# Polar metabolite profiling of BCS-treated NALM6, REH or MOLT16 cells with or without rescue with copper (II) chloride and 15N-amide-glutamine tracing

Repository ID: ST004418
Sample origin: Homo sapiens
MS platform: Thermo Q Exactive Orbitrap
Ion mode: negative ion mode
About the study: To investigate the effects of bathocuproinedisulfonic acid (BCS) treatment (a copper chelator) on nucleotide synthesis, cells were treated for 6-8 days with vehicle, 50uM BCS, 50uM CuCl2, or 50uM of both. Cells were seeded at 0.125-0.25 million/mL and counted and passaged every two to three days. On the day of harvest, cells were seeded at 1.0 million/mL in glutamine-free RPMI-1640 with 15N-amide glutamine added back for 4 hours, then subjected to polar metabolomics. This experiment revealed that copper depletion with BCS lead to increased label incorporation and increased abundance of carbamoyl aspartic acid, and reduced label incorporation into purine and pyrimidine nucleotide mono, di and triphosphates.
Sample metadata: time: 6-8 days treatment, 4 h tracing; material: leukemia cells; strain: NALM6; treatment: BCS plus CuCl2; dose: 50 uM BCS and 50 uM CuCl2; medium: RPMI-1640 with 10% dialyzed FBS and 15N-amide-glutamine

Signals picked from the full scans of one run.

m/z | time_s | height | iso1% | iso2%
112.990 | 640 | 3.1e5 | - | -
302.052 | 641 | 1.9e6 | 12 | -
201.005 | 641 | 1.3e6 | - | -
323.063 | 641 | 6.3e5 | - | -
259.023 | 641 | 3.9e5 | - | -
78.959 | 641 | 2.3e5 | - | -
407.084 | 643 | 1.9e5 | - | -
126.021 | 643 | 1.8e5 | - | -
100.041 | 644 | 6.8e5 | - | -
155.001 | 644 | 2.9e5 | - | -
293.052 | 644 | 2.1e5 | - | -
81.046 | 644 | 1.8e5 | - | -
127.005 | 645 | 1.0e6 | - | -
376.021 | 645 | 7.8e5 | - | -
332.032 | 645 | 4.3e5 | - | -
288.997 | 645 | 1.9e5 | - | -
377.018 | 647 | 3.0e6 | 14 | -
351.038 | 647 | 2.0e6 | - | -
348.027 | 647 | 7.0e5 | - | -
369.032 | 647 | 4.8e5 | 11 | -
350.042 | 647 | 4.6e5 | - | -
394.032 | 647 | 8.5e5 | - | -
71.014 | 647 | 6.1e5 | - | -
133.010 | 647 | 3.8e5 | - | -
133.020 | 647 | 3.1e5 | - | -
132.976 | 647 | 2.3e5 | - | -
407.009 | 647 | 2.2e5 | - | -
453.090 | 648 | 2.2e5 | - | -
360.027 | 648 | 2.1e5 | - | -
349.023 | 648 | 2.7e6 | 10 | 2
333.028 | 648 | 1.7e6 | 12 | -
364.991 | 648 | 9.2e5 | - | -
361.023 | 648 | 8.8e5 | 14 | -
161.047 | 648 | 8.2e5 | - | -
382.063 | 648 | 7.4e5 | - | -
363.069 | 648 | 6.7e5 | - | -
273.074 | 648 | 6.3e5 | - | -
138.988 | 648 | 5.8e5 | - | -
317.033 | 648 | 4.7e5 | - | -
319.078 | 648 | 4.3e5 | 22 | -
